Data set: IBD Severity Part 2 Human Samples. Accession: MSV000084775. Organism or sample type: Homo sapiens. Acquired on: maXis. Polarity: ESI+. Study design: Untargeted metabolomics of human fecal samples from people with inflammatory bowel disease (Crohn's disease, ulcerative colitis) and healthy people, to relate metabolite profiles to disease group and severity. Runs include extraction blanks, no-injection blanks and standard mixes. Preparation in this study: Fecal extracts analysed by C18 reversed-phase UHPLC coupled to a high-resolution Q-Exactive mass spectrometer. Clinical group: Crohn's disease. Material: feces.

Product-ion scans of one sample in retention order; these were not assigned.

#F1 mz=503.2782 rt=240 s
TALL (above 30% of base peak): 89.0602 501.2600 501.5939. MEDIUM (5-30%): 133.0862 177.1123 180.1009 305.1586 393.2092 437.2328 481.2598.

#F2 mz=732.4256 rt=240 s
TALL (above 30% of base peak): 89.0593 133.0857 177.1116. MEDIUM (5-30%): 261.1320 305.1581 393.2088 437.2316 481.2623 525.2923 729.3740.

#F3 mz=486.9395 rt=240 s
TALL (above 30% of base peak): 89.0592 133.0862 177.1105 217.1075 261.1305 349.1869 393.2107 437.2330 481.2660 484.3036.

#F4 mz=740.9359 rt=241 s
TALL (above 30% of base peak): 89.0593 133.0856 177.1110 732.4124 732.9125. MEDIUM (5-30%): 221.1363 287.1506 331.1745 393.2101 733.4132.

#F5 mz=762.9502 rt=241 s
TALL (above 30% of base peak): 133.0849 177.1126 393.2126 754.4263. MEDIUM (5-30%): 265.1624 331.1747 371.2220 525.2930 569.3076 754.9306.

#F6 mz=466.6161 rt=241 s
TALL (above 30% of base peak): 89.0601 133.0879 156.0766 342.1549 343.1574 422.3018. MEDIUM (5-30%): 87.0426 110.0746 177.1111 341.1504.

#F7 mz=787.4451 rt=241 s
TALL (above 30% of base peak): 89.0588 133.0856 177.1113 437.2309 776.4330 784.4218 784.9324 785.4457. MEDIUM (5-30%): 349.1845 785.9203.

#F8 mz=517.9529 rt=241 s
TALL (above 30% of base peak): 89.0597 133.0857 437.2354 515.9361 516.2694. MEDIUM (5-30%): 177.1125 349.1826 393.2124 481.2650 508.5855.

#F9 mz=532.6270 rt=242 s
TALL (above 30% of base peak): 530.6110 530.9471. MEDIUM (5-30%): 89.0601 133.0858 305.1546 349.1806 393.2084 437.2332 481.2610 525.2870.

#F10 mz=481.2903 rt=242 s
TALL (above 30% of base peak): 89.0594 133.0855. MEDIUM (5-30%): 124.0781 131.0691 134.0899 155.0695 177.1127 195.1244 239.1462 437.2347.

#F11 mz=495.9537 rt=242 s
TALL (above 30% of base peak): 89.0591 133.0861 393.2101 437.2392 481.2607. MEDIUM (5-30%): 87.0431 137.0600 177.1105 180.1014 305.1598.

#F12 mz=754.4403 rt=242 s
TALL (above 30% of base peak): 89.0593 133.0857 177.1119. MEDIUM (5-30%): 305.1582 393.2074 437.2359 525.2912 569.3120 751.3790 752.3829.

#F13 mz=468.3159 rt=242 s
TALL (above 30% of base peak): 110.0710 156.0769 422.3014. MEDIUM (5-30%): 109.1014 111.0758 112.0849 277.2153 423.3009 424.3114 450.3007.

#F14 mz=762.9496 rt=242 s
TALL (above 30% of base peak): 89.0600 133.0857 177.1118 754.4264. MEDIUM (5-30%): 175.0963 221.1384 371.2299 419.2256 754.9339 755.4290.

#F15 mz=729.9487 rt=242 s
TALL (above 30% of base peak): 89.0598 133.0858 177.1140. MEDIUM (5-30%): 261.1295 305.1570 349.1858 393.2086 481.2608 525.2903 569.3142.

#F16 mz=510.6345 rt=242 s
TALL (above 30% of base peak): 89.0598 133.0859 177.1124 393.2090. MEDIUM (5-30%): 134.0914 155.0708 349.1822 437.2348 481.2678 508.2779.

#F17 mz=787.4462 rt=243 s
TALL (above 30% of base peak): 89.0610 133.0851 177.1112 784.4189 784.9272 785.4419. MEDIUM (5-30%): 221.1405 776.4401 776.9377 785.9240.

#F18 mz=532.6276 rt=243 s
TALL (above 30% of base peak): 133.0853 437.2382 481.2609 530.6107 530.9463. MEDIUM (5-30%): 89.0596 261.1281 305.1618 349.1846 525.2858.

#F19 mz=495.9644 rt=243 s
TALL (above 30% of base peak): 89.0597 133.0861 177.1113. MEDIUM (5-30%): 87.0444 155.0681 184.0735 221.1387 349.1790 438.2437 481.2573.

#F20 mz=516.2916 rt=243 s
TALL (above 30% of base peak): 87.0431 89.0591 133.0858 177.1102 261.1313 305.1537 393.2120 437.2399 481.2592. MEDIUM (5-30%): 349.1848.

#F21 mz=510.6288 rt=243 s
TALL (above 30% of base peak): 89.0596 133.0849 177.1117 393.2089 437.2348 481.2638. MEDIUM (5-30%): 166.0871 199.0937 305.1585 349.1861.

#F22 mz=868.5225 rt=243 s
TALL (above 30% of base peak): 163.0345 203.1004 249.0692 301.1661 409.0918 440.1842 532.2500 609.9001 632.2847 777.3573.

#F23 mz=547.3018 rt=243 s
TALL (above 30% of base peak): 545.2869 545.6226. MEDIUM (5-30%): 89.0599 133.0859 166.0915 349.1820 393.2110 437.2358 481.2616 525.2839.

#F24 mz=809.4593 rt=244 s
TALL (above 30% of base peak): 133.0866 177.1113 221.1382 393.2135 798.4552 798.9520 806.4377 806.9566 807.4618. MEDIUM (5-30%): 131.0709.

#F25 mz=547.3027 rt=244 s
TALL (above 30% of base peak): 133.0865 545.2870 545.6207. MEDIUM (5-30%): 89.0598 177.1104 349.1858 393.2118 437.2398 481.2634 525.2866.

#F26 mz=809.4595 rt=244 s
TALL (above 30% of base peak): 89.0589 133.0854 177.1123 221.1394 349.1844 806.4313 806.9476. MEDIUM (5-30%): 437.2397 798.4542 807.4355.

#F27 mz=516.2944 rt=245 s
TALL (above 30% of base peak): 87.0434 89.0597 133.0864 166.0882 177.1115 261.1315 349.1830 437.2357 481.2617. MEDIUM (5-30%): 393.2083.

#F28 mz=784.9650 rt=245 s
TALL (above 30% of base peak): 89.0598 133.0854 776.4474 776.9372 777.4382. MEDIUM (5-30%): 305.1584 349.1794 437.2352 481.2704 525.2848.

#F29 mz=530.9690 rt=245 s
TALL (above 30% of base peak): 89.0585 133.0856 393.2149 437.2347 481.2599 525.2903. MEDIUM (5-30%): 177.1103 217.1037 305.1589 516.2729.

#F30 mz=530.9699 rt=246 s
TALL (above 30% of base peak): 89.0592 133.0852 177.1126 217.1049 261.1301 437.2347 481.2630. MEDIUM (5-30%): 305.1520 349.1813 393.2048.

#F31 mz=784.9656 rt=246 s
TALL (above 30% of base peak): 89.0586 133.0858 177.1139. MEDIUM (5-30%): 195.1218 221.1354 327.2032 459.2762 481.2635 776.4401 776.9432.

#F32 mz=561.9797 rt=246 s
TALL (above 30% of base peak): 133.0864 263.1385 559.9611 560.2904. MEDIUM (5-30%): 89.0596 185.1279 261.1297 393.2069 481.2593 525.2892.

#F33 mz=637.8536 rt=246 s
TALL (above 30% of base peak): 229.1551 583.3083. MEDIUM (5-30%): 70.0641 133.0879 226.1176 230.1586 333.1575 355.1643 394.1731 545.3116.

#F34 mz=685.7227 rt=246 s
TALL (above 30% of base peak): 133.0848 177.1136 283.1757 349.1863 393.2093 437.2392 481.2613 683.3677 683.7037 684.0276.

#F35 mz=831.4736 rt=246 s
TALL (above 30% of base peak): 303.1708. MEDIUM (5-30%): 89.0598 133.0850 177.1134 180.1010 304.1740 403.0964 528.1797 529.1808 828.9490.

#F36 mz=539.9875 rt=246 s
TALL (above 30% of base peak): 89.0601 133.0858 177.1124 481.2619 525.2881. MEDIUM (5-30%): 87.0451 166.0904 261.1325 393.2124 437.2420.

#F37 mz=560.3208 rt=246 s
TALL (above 30% of base peak): 263.1404. MEDIUM (5-30%): 86.0954 87.0443 89.0597 133.0862 185.1283 264.1407 393.2072 437.2311 481.2655.

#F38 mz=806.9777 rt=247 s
TALL (above 30% of base peak): 89.0591 133.0845 177.1114 393.2073 798.4504 798.9639 799.4628. MEDIUM (5-30%): 87.0439 134.0847 287.1458.

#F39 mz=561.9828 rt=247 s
TALL (above 30% of base peak): 133.0858 263.1384 559.9625 560.2975. MEDIUM (5-30%): 89.0591 177.1134 264.1435 393.2055 481.2576 525.2836.

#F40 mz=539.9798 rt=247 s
TALL (above 30% of base peak): 89.0592 133.0859 177.1118. MEDIUM (5-30%): 137.0570 155.0680 349.1840 393.2079 437.2345 481.2617 525.2816.

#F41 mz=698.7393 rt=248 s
TALL (above 30% of base peak): 89.0591 133.0856 177.1109 305.1555 393.2094 481.2614. MEDIUM (5-30%): 283.1796 349.1849 525.2885 651.2448.

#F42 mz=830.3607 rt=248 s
TALL (above 30% of base peak): 180.1009 303.1694. MEDIUM (5-30%): 89.0582 133.0856 177.1103 181.1050 304.1755 403.0971 528.1794 828.4475.

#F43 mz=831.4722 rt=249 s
TALL (above 30% of base peak): 303.1701 528.1818. MEDIUM (5-30%): 177.1139 180.1004 304.1728 529.1835 828.9578. SHORT (below 5%): 530.1785 828.4479 829.4463.

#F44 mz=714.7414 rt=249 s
TALL (above 30% of base peak): 133.0860 177.1121 305.1569 349.1843 393.2079 481.2623 712.7164 713.0505. MEDIUM (5-30%): 89.0592 261.1333.

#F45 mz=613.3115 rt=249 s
TALL (above 30% of base peak): 365.1475 366.1497 613.3030. MEDIUM (5-30%): 86.0952 245.1165 313.1485 321.1593 325.1520 326.1504 490.2346.

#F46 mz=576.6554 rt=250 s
TALL (above 30% of base peak): 89.0606 133.0841 525.2894 574.6354 574.9747. MEDIUM (5-30%): 173.0782 349.1846 437.2355 481.2671 569.3185.

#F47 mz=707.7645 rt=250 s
TALL (above 30% of base peak): 89.0604 133.0855 177.1135 393.2093 659.2806 705.3601. MEDIUM (5-30%): 134.0903 175.0989 305.1582 415.2479.

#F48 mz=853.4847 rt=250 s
TALL (above 30% of base peak): 327.2011 550.1587. MEDIUM (5-30%): 89.0637 177.1125 265.1637 418.2155 551.1637 850.9977 851.3731 851.4898.

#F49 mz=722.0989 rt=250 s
TALL (above 30% of base peak): 89.0593 133.0864 177.1115 283.1741 327.2018 437.2346. MEDIUM (5-30%): 239.1491 349.1822 371.2272 415.2517.

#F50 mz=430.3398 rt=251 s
TALL (above 30% of base peak): 128.0698. MEDIUM (5-30%): 107.0847 120.0807 140.0564 161.1324 173.1369 220.1057 255.2150 273.2234 412.3233.

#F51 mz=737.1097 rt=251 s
TALL (above 30% of base peak): 89.0602 133.0854 177.1126 327.1977 349.1831. MEDIUM (5-30%): 371.2293 393.2091 432.2183 437.2338 644.0041.

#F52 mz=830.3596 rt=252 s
TALL (above 30% of base peak): 180.1013 303.1700. MEDIUM (5-30%): 181.1070 304.1750 403.0974 528.1811 529.1844.

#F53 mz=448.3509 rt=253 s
TALL (above 30% of base peak): 128.0706 430.3328 431.3344. MEDIUM (5-30%): 100.0750 432.3349. SHORT (below 5%): 161.1335 255.2124.

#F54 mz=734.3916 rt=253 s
TALL (above 30% of base peak): 180.1021 303.1699 307.1302 432.2136. MEDIUM (5-30%): 89.0599 133.0858 177.1111 181.1064 308.1326 327.1958.

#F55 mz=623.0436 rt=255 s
TALL (above 30% of base peak): 540.0059 558.0176. MEDIUM (5-30%): 331.9547 393.9700 413.9760 415.9727 455.9887 475.9930 477.9895 541.0092.

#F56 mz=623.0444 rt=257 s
TALL (above 30% of base peak): 477.9887 540.0056 558.0182. MEDIUM (5-30%): 331.9559 393.9709 413.9757 415.9707 455.9864 475.9948 541.0087.

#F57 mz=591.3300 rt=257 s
TALL (above 30% of base peak): 343.1660. MEDIUM (5-30%): 180.1027 344.1661 388.2825 447.2156 464.2190 465.2281 466.2268 467.2350 589.3148.

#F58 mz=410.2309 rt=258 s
TALL (above 30% of base peak): 343.1648 344.1662. MEDIUM (5-30%): 114.0647 164.0700 166.0858 166.0975 167.0790 184.1110 212.1043 229.1297.

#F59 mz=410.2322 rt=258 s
TALL (above 30% of base peak): 229.1299 343.1652. MEDIUM (5-30%): 114.0661 116.0726 166.0913 180.1019 184.1079 256.1360 344.1664 404.1924.

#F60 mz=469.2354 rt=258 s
TALL (above 30% of base peak): 345.1436. MEDIUM (5-30%): 149.0981 157.1000 229.1619 259.1663 318.2255 335.2363 336.2335 346.1516 421.2768.
